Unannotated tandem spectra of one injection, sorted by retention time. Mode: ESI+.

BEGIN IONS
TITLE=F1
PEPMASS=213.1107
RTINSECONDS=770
96.922 5
130.087 13
149.932 6
170.190 4
190.967 5
213.112 100
END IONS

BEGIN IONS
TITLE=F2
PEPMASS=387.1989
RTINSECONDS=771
80.948 13
82.945 6
90.977 8
137.095 6
158.993 4
216.920 8
216.958 5
295.178 4
341.193 14
344.792 5
385.189 10
385.259 35
385.328 4
387.198 100
END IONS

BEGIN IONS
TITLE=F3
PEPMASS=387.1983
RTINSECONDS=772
80.947 10
123.045 6
184.890 6
185.888 7
216.922 18
244.978 6
288.144 6
295.188 8
341.193 18
341.230 8
342.186 6
384.273 6
385.258 47
387.200 100
END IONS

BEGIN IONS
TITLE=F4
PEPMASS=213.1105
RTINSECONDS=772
80.951 13
130.088 26
170.190 6
179.999 9
193.073 8
213.109 100
END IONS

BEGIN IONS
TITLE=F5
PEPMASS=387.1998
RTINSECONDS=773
80.948 8
155.099 4
162.998 4
216.924 16
218.916 6
220.868 4
328.987 5
339.217 4
341.199 5
343.870 4
344.951 4
385.213 5
385.254 25
387.199 100
END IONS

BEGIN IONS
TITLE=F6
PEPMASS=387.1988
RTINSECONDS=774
80.949 7
82.934 8
133.977 7
216.921 11
221.017 8
256.824 8
283.152 13
322.981 9
329.174 7
341.194 7
363.365 7
385.072 11
385.253 64
387.199 100
END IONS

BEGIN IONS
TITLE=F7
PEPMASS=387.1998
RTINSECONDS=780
80.947 7
90.975 8
189.026 7
216.892 5
218.929 7
223.069 6
245.032 4
283.155 4
316.908 7
329.210 4
341.196 10
344.732 4
385.259 41
387.199 100
END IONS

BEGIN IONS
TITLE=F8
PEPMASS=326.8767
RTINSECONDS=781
90.978 100
158.965 88
161.024 22
190.908 17
217.906 17
228.894 19
230.896 18
235.898 16
240.871 28
243.883 29
259.131 17
261.896 30
279.850 17
283.158 34
END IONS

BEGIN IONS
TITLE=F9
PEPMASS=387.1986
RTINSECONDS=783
80.949 8
82.945 22
90.977 17
135.001 7
157.997 6
165.101 8
184.890 9
216.911 7
218.919 10
252.968 7
341.198 26
385.258 24
385.292 22
387.200 100
END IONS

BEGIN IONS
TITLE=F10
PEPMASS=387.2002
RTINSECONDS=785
80.946 11
82.945 9
96.924 5
107.983 6
158.942 5
160.091 5
184.889 6
215.023 6
250.094 5
318.752 6
341.194 9
385.210 8
385.262 40
387.200 100
END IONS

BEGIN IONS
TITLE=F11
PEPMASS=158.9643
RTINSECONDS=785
90.977 100
91.966 9
END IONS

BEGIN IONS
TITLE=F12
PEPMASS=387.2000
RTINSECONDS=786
80.948 16
121.993 5
191.065 5
206.880 6
208.977 4
216.922 10
218.917 7
318.882 4
341.196 11
383.859 4
384.803 5
385.260 21
385.300 6
387.201 100
END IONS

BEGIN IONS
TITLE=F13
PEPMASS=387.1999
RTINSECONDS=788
80.946 29
82.945 18
90.983 16
158.966 10
176.095 6
184.893 6
216.924 25
218.920 6
237.977 9
260.950 13
341.190 16
385.218 10
385.258 64
387.200 100
END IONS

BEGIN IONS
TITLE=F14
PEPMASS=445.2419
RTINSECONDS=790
80.947 10
190.905 4
206.893 8
208.888 6
216.921 18
218.924 5
247.109 6
247.893 5
376.949 5
399.231 15
406.031 7
443.295 18
443.340 12
445.241 100
END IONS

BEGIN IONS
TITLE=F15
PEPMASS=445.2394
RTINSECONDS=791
82.946 6
135.004 5
190.901 6
201.041 6
216.925 14
280.810 6
290.926 5
341.193 7
385.016 6
399.243 17
422.659 8
443.308 12
443.381 6
445.239 100
END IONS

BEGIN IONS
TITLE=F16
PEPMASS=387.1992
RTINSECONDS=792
80.950 23
82.946 7
139.082 6
147.005 6
216.925 19
217.924 10
218.849 6
218.923 10
320.873 7
340.221 7
341.192 19
349.129 6
385.256 51
387.198 100
END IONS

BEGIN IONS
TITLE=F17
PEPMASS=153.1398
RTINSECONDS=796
151.948 5
152.074 4
152.141 7
153.099 11
153.140 100
END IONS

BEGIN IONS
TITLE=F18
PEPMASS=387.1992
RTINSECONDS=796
80.948 19
82.946 9
83.083 8
185.890 6
216.923 16
218.919 15
220.846 6
283.158 5
290.867 5
331.151 5
385.179 6
385.252 50
385.295 11
387.201 100
END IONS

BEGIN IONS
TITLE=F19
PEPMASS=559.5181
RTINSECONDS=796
90.978 6
99.079 3
135.008 3
140.978 3
180.869 3
184.890 3
206.155 3
220.873 3
388.888 3
406.289 3
536.991 3
557.398 5
557.471 4
559.515 100
END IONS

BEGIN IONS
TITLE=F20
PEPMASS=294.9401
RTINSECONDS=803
82.946 12
90.975 9
156.986 17
158.965 52
182.878 9
182.899 9
226.953 100
227.959 9
229.953 8
252.153 14
254.982 15
277.219 10
292.922 10
293.131 13
END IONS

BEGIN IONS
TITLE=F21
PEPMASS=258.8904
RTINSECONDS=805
82.944 8
90.976 100
200.857 6
208.912 8
237.222 8
239.266 5
243.108 8
244.188 7
257.098 14
257.125 8
257.139 9
257.263 15
END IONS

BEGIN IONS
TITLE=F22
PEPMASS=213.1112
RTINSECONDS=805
105.044 8
130.089 25
166.120 4
170.191 16
171.959 9
191.889 5
213.109 100
END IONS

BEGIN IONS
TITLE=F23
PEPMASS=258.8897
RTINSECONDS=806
90.978 100
135.003 7
190.900 24
193.005 8
236.945 10
257.136 12
END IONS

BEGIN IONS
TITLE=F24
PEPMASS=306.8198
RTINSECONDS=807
80.950 100
90.976 26
138.908 23
140.903 42
210.913 26
216.897 22
220.087 24
236.924 34
245.844 23
247.208 26
268.308 40
270.927 19
304.308 31
305.246 18
END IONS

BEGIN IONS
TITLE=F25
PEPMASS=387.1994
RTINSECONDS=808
80.949 20
82.944 12
158.967 8
189.125 7
216.924 44
218.918 12
220.861 7
259.949 7
318.989 8
341.132 13
341.191 12
385.210 11
385.260 59
387.203 100
END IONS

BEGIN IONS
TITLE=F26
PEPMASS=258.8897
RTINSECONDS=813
80.947 11
82.942 9
90.977 100
118.066 8
140.977 9
212.154 8
216.947 13
257.131 6
257.160 6
257.272 9
END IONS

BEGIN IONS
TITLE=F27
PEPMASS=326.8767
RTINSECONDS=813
90.977 100
116.973 12
158.964 84
184.860 12
190.905 15
211.023 12
228.895 14
261.900 40
263.891 12
283.144 14
286.304 12
287.093 12
306.966 11
325.281 14
END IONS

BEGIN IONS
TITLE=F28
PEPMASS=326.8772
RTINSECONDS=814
90.976 100
135.012 8
158.966 69
159.057 8
190.906 10
208.891 12
256.803 11
256.885 9
258.815 10
261.891 19
279.887 15
283.157 17
325.011 10
325.336 12
END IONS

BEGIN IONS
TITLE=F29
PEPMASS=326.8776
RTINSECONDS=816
82.946 13
90.976 100
147.082 18
158.964 83
190.907 16
217.870 15
231.927 14
261.891 30
263.896 27
283.319 14
285.912 16
308.988 16
325.157 19
325.268 19
END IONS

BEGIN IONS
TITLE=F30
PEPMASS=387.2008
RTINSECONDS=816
80.948 9
82.945 4
189.057 4
206.896 8
216.923 19
217.928 6
218.920 12
262.919 5
327.072 4
341.185 9
385.216 10
385.258 55
385.305 14
387.200 100
END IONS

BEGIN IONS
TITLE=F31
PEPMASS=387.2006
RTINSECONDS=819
80.948 14
82.944 8
90.974 5
148.988 4
162.998 4
216.921 12
218.924 4
260.944 4
301.004 3
341.189 11
385.207 4
385.257 23
385.291 20
387.203 100
END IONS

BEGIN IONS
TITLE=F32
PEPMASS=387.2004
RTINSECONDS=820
80.949 24
90.976 32
98.105 8
183.969 8
184.890 11
216.919 12
218.922 7
220.023 9
258.818 9
270.952 11
317.033 9
328.795 7
385.256 78
387.198 100
END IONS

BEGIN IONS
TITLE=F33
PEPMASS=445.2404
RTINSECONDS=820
80.949 13
107.968 6
175.964 4
206.884 5
207.897 5
208.895 5
216.924 9
276.884 7
278.819 4
341.195 9
342.764 5
399.243 13
443.301 12
445.242 100
END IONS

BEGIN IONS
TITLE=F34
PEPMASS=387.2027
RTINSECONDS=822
80.949 9
90.974 3
148.941 4
170.916 3
184.893 3
190.904 5
216.922 10
218.923 11
305.938 4
316.820 5
341.192 10
385.256 25
385.307 8
387.200 100
END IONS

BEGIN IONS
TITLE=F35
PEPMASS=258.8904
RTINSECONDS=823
80.948 9
82.946 8
90.979 100
91.974 6
132.988 10
157.987 13
198.102 11
207.992 14
257.138 24
END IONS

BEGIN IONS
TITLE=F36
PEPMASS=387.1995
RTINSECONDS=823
90.977 4
162.996 5
184.888 7
213.075 4
216.922 20
217.932 5
317.194 4
337.002 5
341.195 15
342.753 4
346.978 5
348.955 4
385.257 49
387.200 100
END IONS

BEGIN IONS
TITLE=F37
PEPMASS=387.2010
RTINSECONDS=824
80.948 11
82.948 4
90.974 8
119.956 4
218.920 14
248.933 3
269.001 4
341.205 16
346.999 5
353.171 4
385.197 4
385.255 49
385.300 6
387.199 100
END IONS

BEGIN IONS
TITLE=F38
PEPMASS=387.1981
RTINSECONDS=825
80.950 19
82.945 6
107.966 7
115.963 5
136.112 6
192.900 5
216.923 47
218.851 7
283.134 7
341.194 16
342.190 7
385.217 8
385.258 48
387.199 100
END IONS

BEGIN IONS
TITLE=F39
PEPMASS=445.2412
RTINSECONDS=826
80.947 18
82.946 8
90.975 9
122.987 6
206.891 9
216.920 11
218.917 7
220.099 5
252.978 7
293.103 6
399.242 13
404.997 8
443.333 31
445.241 100
END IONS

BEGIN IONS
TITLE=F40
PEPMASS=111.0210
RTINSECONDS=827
88.006 46
97.011 100
100.014 35
106.015 32
END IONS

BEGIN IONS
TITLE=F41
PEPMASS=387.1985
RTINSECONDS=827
80.948 10
82.947 16
124.119 4
134.995 4
138.905 4
212.023 7
216.926 6
220.863 3
294.923 4
298.818 3
317.957 5
341.183 9
385.257 47
387.200 100
END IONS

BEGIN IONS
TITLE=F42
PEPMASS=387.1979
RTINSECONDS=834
80.949 23
82.944 6
131.051 6
137.917 8
184.990 6
195.054 8
216.920 13
252.913 6
271.110 6
319.003 7
320.867 7
321.885 7
385.255 18
387.199 100
END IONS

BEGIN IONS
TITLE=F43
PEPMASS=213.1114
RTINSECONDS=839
82.946 14
91.057 11
130.085 45
170.189 9
174.089 9
197.114 7
213.111 100
END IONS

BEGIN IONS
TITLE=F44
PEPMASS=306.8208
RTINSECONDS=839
80.950 100
90.978 49
134.985 32
190.896 38
191.078 38
211.090 53
240.968 34
244.247 62
247.085 49
250.960 43
281.898 47
284.998 43
289.908 36
305.158 74
END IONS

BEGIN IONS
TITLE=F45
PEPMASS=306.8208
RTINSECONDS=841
80.948 100
82.945 34
90.977 16
135.003 32
138.907 40
140.908 20
236.984 15
240.825 14
240.897 14
268.300 15
291.257 18
304.982 22
305.166 51
305.256 17
END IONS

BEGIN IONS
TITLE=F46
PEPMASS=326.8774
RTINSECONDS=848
87.043 13
90.977 100
107.963 11
115.965 11
158.966 66
190.904 10
222.864 18
243.879 19
256.829 11
261.896 26
283.151 18
284.321 11
301.879 11
325.156 22
END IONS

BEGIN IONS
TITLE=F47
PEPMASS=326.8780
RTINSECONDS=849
90.976 55
100.915 15
158.964 100
191.976 15
206.894 17
208.922 17
230.887 16
242.876 17
252.895 16
261.888 43
268.273 22
280.910 22
286.841 15
323.977 17
END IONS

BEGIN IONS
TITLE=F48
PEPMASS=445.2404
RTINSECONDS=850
80.946 6
176.069 5
183.068 6
208.894 7
216.924 7
218.921 9
226.954 5
242.929 5
317.024 5
399.219 7
404.964 6
443.302 15
443.325 13
445.239 100
END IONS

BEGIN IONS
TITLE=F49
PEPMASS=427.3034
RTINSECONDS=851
80.948 14
90.976 29
113.061 4
158.965 5
163.003 5
226.897 5
226.957 6
258.816 7
271.035 5
288.945 5
357.079 4
390.020 6
425.369 6
427.305 100
END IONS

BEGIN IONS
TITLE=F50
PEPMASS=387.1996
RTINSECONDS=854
80.948 11
90.977 9
111.079 6
135.005 7
216.921 9
218.922 7
242.857 6
295.194 6
344.998 8
384.939 5
385.086 6
385.256 54
385.297 12
387.197 100
END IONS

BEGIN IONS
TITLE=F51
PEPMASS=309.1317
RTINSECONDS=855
80.948 32
82.941 7
83.088 7
107.960 6
112.118 7
137.060 7
140.903 17
181.947 7
216.271 13
221.877 6
242.856 8
251.280 9
286.991 7
309.131 100
END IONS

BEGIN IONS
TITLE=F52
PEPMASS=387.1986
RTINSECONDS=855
90.976 8
123.055 5
135.001 4
162.056 5
184.895 6
192.986 4
216.922 10
218.925 9
232.902 4
274.924 4
323.934 4
385.257 24
385.287 16
387.199 100
END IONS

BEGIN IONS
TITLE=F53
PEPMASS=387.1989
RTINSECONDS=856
80.949 13
90.977 8
120.843 6
132.991 5
148.982 5
184.890 5
208.977 5
216.924 13
218.920 17
283.149 5
312.074 5
341.193 15
385.262 41
387.202 100
END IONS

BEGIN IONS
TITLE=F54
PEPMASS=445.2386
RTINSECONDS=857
80.944 12
90.981 9
149.018 6
208.888 7
216.921 23
218.896 6
226.928 6
277.008 6
341.195 7
398.968 7
399.226 18
401.253 7
443.304 13
445.237 100
END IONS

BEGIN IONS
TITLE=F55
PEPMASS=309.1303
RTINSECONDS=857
80.946 24
133.981 7
140.072 6
140.900 18
172.985 8
175.958 7
181.201 9
182.893 7
261.065 11
271.051 7
272.007 10
307.061 9
307.136 7
309.129 100
END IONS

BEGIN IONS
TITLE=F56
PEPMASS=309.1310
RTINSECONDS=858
80.950 5
82.946 15
90.966 5
90.979 10
138.907 6
163.132 7
216.874 6
220.108 6
227.023 8
242.849 15
266.285 9
275.011 5
307.151 5
309.129 100
END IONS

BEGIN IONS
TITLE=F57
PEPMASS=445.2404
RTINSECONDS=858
80.948 11
107.967 6
135.003 8
158.966 6
216.920 7
264.828 6
269.208 6
280.981 6
303.023 6
341.197 10
400.235 9
443.280 12
443.334 16
445.244 100
END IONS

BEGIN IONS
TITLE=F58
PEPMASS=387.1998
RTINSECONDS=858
90.977 11
147.997 5
162.996 6
190.909 8
216.922 32
218.920 8
250.918 5
284.108 6
330.168 6
341.174 6
341.200 5
385.256 47
385.331 6
387.199 100
END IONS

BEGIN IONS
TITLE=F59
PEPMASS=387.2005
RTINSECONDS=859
216.923 14
218.919 12
246.275 4
254.899 4
281.013 5
285.348 6
314.071 5
319.115 4
341.195 6
342.873 4
345.163 4
350.278 7
385.268 22
387.204 100
END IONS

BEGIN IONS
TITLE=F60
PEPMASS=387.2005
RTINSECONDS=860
80.949 16
90.976 6
159.155 3
168.078 3
215.918 4
216.924 19
217.934 4
260.942 4
329.159 5
341.199 6
345.177 3
384.981 4
385.255 27
387.199 100
END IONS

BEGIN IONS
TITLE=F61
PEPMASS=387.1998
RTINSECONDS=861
80.950 17
90.977 8
193.865 7
216.923 17
218.916 27
245.047 8
283.166 9
300.232 8
337.028 7
341.195 11
385.154 8
385.256 40
385.295 13
387.201 100
END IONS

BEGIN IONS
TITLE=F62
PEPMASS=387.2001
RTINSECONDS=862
80.947 23
82.944 8
90.959 7
90.977 9
216.923 17
217.247 12
240.150 8
242.255 9
254.986 9
260.998 8
339.128 8
341.197 36
385.254 70
387.199 100
END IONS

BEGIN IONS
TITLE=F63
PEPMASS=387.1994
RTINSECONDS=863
80.948 10
82.945 3
216.923 10
218.919 6
236.988 3
283.148 3
329.007 3
330.978 3
340.837 3
349.944 5
384.999 6
385.260 40
385.293 18
387.200 100
END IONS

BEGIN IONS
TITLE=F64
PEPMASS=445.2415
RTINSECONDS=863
80.946 10
147.008 6
158.963 10
208.895 8
216.886 6
216.920 22
226.956 10
308.894 8
316.846 7
341.201 6
386.977 6
399.232 20
443.320 36
445.237 100
END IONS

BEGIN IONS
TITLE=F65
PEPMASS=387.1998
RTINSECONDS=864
80.946 3
90.975 4
132.991 3
158.960 5
184.883 3
216.922 13
218.918 7
220.992 3
258.907 4
327.199 4
341.194 14
385.253 43
385.289 7
387.201 100
END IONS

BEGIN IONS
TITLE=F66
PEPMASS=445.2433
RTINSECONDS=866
80.948 6
90.979 5
176.003 5
206.891 7
216.926 13
218.922 6
249.140 6
256.965 7
310.083 6
399.241 18
431.455 6
443.292 12
443.338 6
445.242 100
END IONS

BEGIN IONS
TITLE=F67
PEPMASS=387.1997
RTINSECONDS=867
80.947 15
90.980 7
161.100 5
183.983 5
186.994 5
216.924 7
218.919 10
249.100 6
341.194 9
348.988 6
384.319 6
385.209 6
385.256 33
387.203 100
END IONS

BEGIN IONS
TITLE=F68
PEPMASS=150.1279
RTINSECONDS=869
80.949 21
82.941 11
90.978 7
92.026 6
135.106 10
136.099 5
150.130 100
END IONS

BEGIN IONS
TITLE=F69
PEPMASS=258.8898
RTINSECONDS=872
80.947 8
81.063 10
82.945 8
90.978 100
140.888 6
158.107 9
192.902 8
199.093 6
203.097 8
240.265 7
257.101 9
257.136 6
257.275 14
END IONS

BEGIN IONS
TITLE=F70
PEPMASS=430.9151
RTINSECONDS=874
90.973 14
93.985 10
158.960 45
184.891 18
184.974 10
226.950 100
262.993 11
362.931 21
409.284 11
413.274 15
428.305 35
428.362 10
429.278 39
429.370 20
END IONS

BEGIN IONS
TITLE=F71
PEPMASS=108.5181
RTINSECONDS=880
87.003 100
88.005 76
94.981 15
95.011 23
97.010 72
97.949 22
98.012 52
106.015 21
END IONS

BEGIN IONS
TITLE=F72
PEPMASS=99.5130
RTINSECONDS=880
79.000 5
87.005 4
88.005 38
92.948 5
97.011 100
98.008 17
END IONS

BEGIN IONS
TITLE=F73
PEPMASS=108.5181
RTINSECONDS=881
86.007 16
87.004 53
88.011 8
89.009 9
90.951 14
92.127 8
96.009 100
97.010 34
97.948 9
98.014 85
99.011 10
100.023 7
105.016 8
106.015 13
END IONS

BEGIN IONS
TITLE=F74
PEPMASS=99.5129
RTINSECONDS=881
79.000 6
87.004 13
88.005 31
89.005 13
93.002 4
96.010 30
97.010 100
98.008 20
END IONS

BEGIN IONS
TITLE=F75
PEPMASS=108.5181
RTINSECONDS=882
86.007 15
87.005 100
88.003 4
95.012 13
96.010 100
97.011 7
97.951 6
98.014 25
104.988 4
105.997 7
END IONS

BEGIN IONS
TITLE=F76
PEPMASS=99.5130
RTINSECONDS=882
87.005 37
88.005 40
90.949 6
96.010 61
97.010 100
98.009 20
END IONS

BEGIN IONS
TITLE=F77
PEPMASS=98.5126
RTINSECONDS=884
86.006 12
87.005 87
87.032 4
88.003 7
88.024 7
89.898 5
90.948 9
95.011 12
95.031 4
96.010 100
97.010 18
END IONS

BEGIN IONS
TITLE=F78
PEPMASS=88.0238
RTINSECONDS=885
77.998 38
86.007 100
86.504 38
END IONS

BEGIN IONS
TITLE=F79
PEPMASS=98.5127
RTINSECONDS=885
87.005 100
87.068 6
88.006 6
88.025 6
90.949 15
95.014 6
96.010 90
97.011 4
END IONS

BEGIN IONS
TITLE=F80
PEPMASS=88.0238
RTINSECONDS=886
77.978 42
84.001 32
86.010 100
END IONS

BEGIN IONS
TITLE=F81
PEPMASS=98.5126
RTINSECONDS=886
78.001 5
86.006 13
87.004 97
95.012 6
96.010 100
END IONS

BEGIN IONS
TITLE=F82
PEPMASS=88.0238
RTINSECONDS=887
77.002 34
78.002 68
83.000 28
86.006 100
86.029 24
END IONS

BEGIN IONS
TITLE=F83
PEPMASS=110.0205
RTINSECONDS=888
78.000 7
87.005 100
88.004 5
95.012 6
96.010 74
97.011 7
98.015 13
99.013 31
99.949 5
105.014 8
110.021 9
END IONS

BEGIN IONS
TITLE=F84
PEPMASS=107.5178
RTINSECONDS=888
78.002 16
78.955 14
86.008 100
87.006 23
87.022 15
93.023 15
95.010 50
96.008 40
97.990 13
98.013 29
105.007 13
END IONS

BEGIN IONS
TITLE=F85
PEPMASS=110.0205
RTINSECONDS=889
77.999 9
86.006 6
87.005 100
96.010 77
98.015 13
99.014 35
99.949 5
105.015 6
108.019 4
110.021 6
END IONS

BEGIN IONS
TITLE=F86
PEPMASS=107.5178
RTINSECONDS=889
86.007 100
87.006 34
88.930 7
95.011 42
97.957 10
98.018 9
99.016 13
END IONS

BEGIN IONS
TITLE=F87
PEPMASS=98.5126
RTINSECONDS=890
77.999 8
87.005 100
95.012 7
96.010 93
END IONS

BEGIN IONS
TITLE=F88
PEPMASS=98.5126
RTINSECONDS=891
78.000 6
86.006 7
87.005 100
90.948 6
95.012 8
96.010 90
97.010 6
END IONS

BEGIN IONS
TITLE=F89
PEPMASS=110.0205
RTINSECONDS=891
77.999 9
86.007 7
87.005 100
95.012 6
96.010 74
98.014 13
99.014 32
105.016 6
110.021 8
END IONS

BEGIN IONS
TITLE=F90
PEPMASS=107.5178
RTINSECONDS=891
77.002 5
86.008 100
87.004 32
94.876 13
95.012 74
96.008 22
97.956 7
98.015 7
98.953 4
END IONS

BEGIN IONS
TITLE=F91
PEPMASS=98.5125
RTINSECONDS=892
77.998 5
86.007 5
87.005 100
90.948 9
95.012 5
96.010 100
97.009 5
END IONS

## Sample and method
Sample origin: Mus musculus
MS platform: Bruker impact HD (Q-TOF)
Preparation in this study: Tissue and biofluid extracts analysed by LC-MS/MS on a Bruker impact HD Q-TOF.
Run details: material: serum; treatment: saline (vehicle control); time: embryonic day 17.5
Project: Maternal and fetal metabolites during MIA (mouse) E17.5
